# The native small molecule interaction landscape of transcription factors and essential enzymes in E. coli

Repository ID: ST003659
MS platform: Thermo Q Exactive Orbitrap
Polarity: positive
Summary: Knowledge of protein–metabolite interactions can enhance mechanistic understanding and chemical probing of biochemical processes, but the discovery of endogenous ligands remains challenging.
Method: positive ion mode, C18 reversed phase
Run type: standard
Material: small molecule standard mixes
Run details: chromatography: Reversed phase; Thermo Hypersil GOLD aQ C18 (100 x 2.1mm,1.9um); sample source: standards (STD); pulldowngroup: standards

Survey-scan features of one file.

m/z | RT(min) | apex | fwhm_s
363.269 | 6.50 | 5.9e4 | 5
483.368 | 6.50 | 5.6e4 | 7
409.293 | 6.50 | 4.1e4 | 6
207.174 | 6.50 | 3.9e4 | 22
306.277 | 6.52 | 2.6e5 | 5
357.318 | 6.52 | 1.9e5 | 47
407.313 | 6.52 | 1.4e5 | 7
307.281 | 6.52 | 9.6e4 | 18
415.341 | 6.52 | 5.9e4 | 7
433.316 | 6.52 | 5.4e4 | 66
410.314 | 6.52 | 4.7e4 | 42
414.365 | 6.52 | 4.4e4 | 10
341.323 | 6.52 | 4.4e4 | 13
533.418 | 6.52 | 3.9e4 | 23
455.336 | 6.53 | 7.5e4 | 30
226.180 | 6.53 | 4.5e4 | 18
425.344 | 6.53 | 3.9e4 | 18
395.388 | 6.55 | 2.0e5 | 11
447.381 | 6.55 | 8.6e4 | 18
438.312 | 6.55 | 6.1e4 | 51
356.351 | 6.55 | 5.8e4 | 24
431.262 | 6.55 | 4.9e4 | 48
646.452 | 6.55 | 4.7e4 | 4
275.164 | 6.55 | 4.1e4 | 15
477.391 | 6.57 | 2.7e5 | 12
562.164 | 6.57 | 1.5e5 | 5
423.296 | 6.57 | 7.7e4 | 54
419.388 | 6.57 | 7.4e4 | 15
433.403 | 6.57 | 7.0e4 | 18
425.324 | 6.57 | 5.7e4 | 24
509.329 | 6.57 | 5.1e4 | 6
269.211 | 6.57 | 4.1e4 | 25
453.338 | 6.58 | 1.1e5 | 65
483.440 | 6.58 | 1.1e5 | 14
426.307 | 6.58 | 7.6e4 | 19
197.117 | 6.58 | 4.2e4 | 26
305.245 | 6.60 | 2.6e5 | 10
409.311 | 6.60 | 1.8e5 | 64
445.278 | 6.60 | 1.0e5 | 42
495.440 | 6.60 | 9.4e4 | 134
242.284 | 6.60 | 6.8e4 | 23
293.283 | 6.60 | 5.9e4 | 6
393.317 | 6.60 | 5.6e4 | 58
501.376 | 6.60 | 5.0e4 | 20
521.455 | 6.60 | 4.8e4 | 14
369.208 | 6.62 | 2.6e5 | 6
385.312 | 6.62 | 2.3e5 | 9
425.247 | 6.62 | 2.2e5 | 6
669.474 | 6.62 | 1.9e5 | 5
443.267 | 6.62 | 1.6e5 | 6
421.309 | 6.62 | 1.6e5 | 7
425.304 | 6.62 | 1.4e5 | 14
740.675 | 6.62 | 1.2e5 | 5
486.263 | 6.62 | 1.2e5 | 5
455.355 | 6.62 | 9.8e4 | 58
467.353 | 6.62 | 8.7e4 | 71
451.302 | 6.62 | 7.3e4 | 8
452.329 | 6.62 | 7.0e4 | 46
306.185 | 6.62 | 7.0e4 | 13
535.434 | 6.62 | 6.8e4 | 19
660.468 | 6.62 | 6.6e4 | 5
423.419 | 6.62 | 6.6e4 | 9
516.320 | 6.62 | 5.9e4 | 39
441.339 | 6.62 | 5.9e4 | 54
428.394 | 6.62 | 5.4e4 | 53
561.450 | 6.62 | 5.4e4 | 14
429.262 | 6.62 | 5.3e4 | 12
477.429 | 6.62 | 5.1e4 | 17
364.311 | 6.62 | 5.0e4 | 45
575.465 | 6.62 | 4.2e4 | 8
593.568 | 6.63 | 2.7e5 | 4
457.243 | 6.63 | 2.2e5 | 12
695.490 | 6.63 | 2.1e5 | 4
249.257 | 6.63 | 1.9e5 | 7
265.253 | 6.63 | 1.9e5 | 68
717.599 | 6.63 | 1.8e5 | 6
406.297 | 6.63 | 1.8e5 | 7
401.342 | 6.63 | 1.7e5 | 6
674.287 | 6.63 | 1.6e5 | 6
771.542 | 6.63 | 1.5e5 | 4
399.327 | 6.63 | 1.2e5 | 16
472.248 | 6.63 | 1.2e5 | 5
739.606 | 6.63 | 1.1e5 | 4
711.647 | 6.63 | 1.1e5 | 6
463.235 | 6.63 | 9.8e4 | 5
416.353 | 6.63 | 8.9e4 | 4
498.279 | 6.63 | 7.9e4 | 17
726.660 | 6.63 | 7.4e4 | 5
481.222 | 6.63 | 7.2e4 | 5
408.232 | 6.63 | 7.1e4 | 4
463.414 | 6.63 | 6.4e4 | 52
509.456 | 6.63 | 5.4e4 | 7
298.310 | 6.65 | 1.0e5 | 6
465.430 | 6.65 | 8.5e4 | 18
549.449 | 6.65 | 6.9e4 | 14
205.970 | 6.65 | 5.2e4 | 77
451.327 | 6.67 | 2.3e5 | 55
440.322 | 6.67 | 9.6e4 | 52
423.130 | 6.67 | 5.8e4 | 8
459.292 | 6.67 | 5.1e4 | 22
437.311 | 6.68 | 2.5e5 | 54
418.174 | 6.68 | 1.1e5 | 13
514.274 | 6.68 | 9.3e4 | 14
546.300 | 6.68 | 8.6e4 | 12
443.354 | 6.68 | 7.0e4 | 55
491.445 | 6.68 | 6.9e4 | 22
323.293 | 6.68 | 5.0e4 | 29
473.345 | 6.68 | 4.9e4 | 8
481.817 | 6.68 | 4.1e4 | 11
181.049 | 6.70 | 2.1e5 | 6
150.026 | 6.70 | 1.8e5 | 6
456.346 | 6.70 | 1.6e5 | 4
518.233 | 6.70 | 1.5e5 | 6
532.212 | 6.70 | 1.5e5 | 6
261.148 | 6.70 | 1.5e5 | 5
464.373 | 6.70 | 1.2e5 | 6
397.291 | 6.70 | 6.5e4 | 5
535.472 | 6.70 | 6.0e4 | 30
425.344 | 6.70 | 4.4e4 | 16
493.425 | 6.70 | 4.2e4 | 7
161.096 | 6.70 | 3.8e4 | 12
430.913 | 6.72 | 2.4e5 | 6
362.926 | 6.72 | 2.2e5 | 5
422.326 | 6.72 | 1.8e5 | 5
353.285 | 6.72 | 1.6e5 | 55
429.239 | 6.72 | 1.5e5 | 4
674.484 | 6.72 | 1.1e5 | 6
679.438 | 6.72 | 8.3e4 | 6
523.471 | 6.72 | 6.7e4 | 31
465.342 | 6.72 | 6.1e4 | 60
447.419 | 6.72 | 5.8e4 | 18
319.224 | 6.72 | 4.7e4 | 10
267.232 | 6.72 | 4.5e4 | 8
311.256 | 6.72 | 4.4e4 | 15
295.263 | 6.72 | 4.1e4 | 5
423.327 | 6.73 | 2.2e5 | 56
421.329 | 6.73 | 1.6e5 | 6
499.287 | 6.73 | 7.3e4 | 12
439.380 | 6.73 | 5.1e4 | 27
264.873 | 6.73 | 4.6e4 | 7
218.868 | 6.73 | 4.2e4 | 17
530.305 | 6.75 | 2.3e5 | 15
445.120 | 6.75 | 1.4e5 | 6
491.407 | 6.75 | 1.4e5 | 12
259.190 | 6.75 | 1.1e5 | 6
658.441 | 6.75 | 6.1e4 | 27
363.324 | 6.75 | 4.9e4 | 13
332.164 | 6.77 | 1.0e5 | 6
409.292 | 6.77 | 6.5e4 | 9
339.325 | 6.77 | 4.9e4 | 17
549.237 | 6.78 | 1.9e5 | 6
449.398 | 6.78 | 3.9e4 | 5
575.465 | 6.80 | 5.1e4 | 14
461.397 | 6.80 | 5.0e4 | 9
688.499 | 6.82 | 2.7e5 | 7
693.455 | 6.82 | 2.6e5 | 6
481.284 | 6.82 | 1.9e5 | 6
403.239 | 6.82 | 1.6e5 | 5
511.295 | 6.82 | 1.1e5 | 5
476.329 | 6.82 | 1.1e5 | 5
483.367 | 6.82 | 6.9e4 | 15
415.232 | 6.82 | 6.4e4 | 4
397.222 | 6.82 | 5.4e4 | 6
193.159 | 6.82 | 3.7e4 | 5
442.408 | 6.83 | 3.7e4 | 8
343.172 | 6.85 | 4.2e4 | 9
417.321 | 6.87 | 1.3e5 | 63
309.240 | 6.87 | 4.2e4 | 11
431.337 | 6.88 | 8.7e4 | 57
425.410 | 6.88 | 8.2e4 | 4
505.461 | 6.88 | 6.2e4 | 35
269.211 | 6.88 | 4.4e4 | 10
221.154 | 6.88 | 4.2e4 | 4
269.137 | 6.88 | 3.9e4 | 6
428.364 | 6.90 | 5.0e4 | 8
384.337 | 6.92 | 1.5e5 | 64
435.345 | 6.92 | 1.4e5 | 9
420.340 | 6.92 | 8.7e4 | 43
287.276 | 6.92 | 5.0e4 | 7
432.331 | 6.94 | 3.0e5 | 6
437.288 | 6.94 | 1.8e5 | 7
382.319 | 6.94 | 7.5e4 | 32
253.180 | 6.94 | 4.4e4 | 12
353.323 | 6.95 | 2.8e5 | 59
345.319 | 6.95 | 2.8e5 | 45
307.261 | 6.95 | 1.8e5 | 9
403.251 | 6.95 | 1.7e5 | 6
623.469 | 6.95 | 1.6e5 | 4
386.334 | 6.95 | 1.5e5 | 88
697.421 | 6.95 | 1.2e5 | 11
409.252 | 6.95 | 1.1e5 | 12
355.213 | 6.95 | 1.0e5 | 5
337.202 | 6.95 | 9.9e4 | 9
444.254 | 6.95 | 8.5e4 | 5
461.435 | 6.95 | 8.3e4 | 11
402.243 | 6.95 | 7.5e4 | 6
658.292 | 6.95 | 7.5e4 | 6
697.506 | 6.95 | 7.2e4 | 6
715.196 | 6.95 | 6.6e4 | 32
373.223 | 6.95 | 6.3e4 | 4
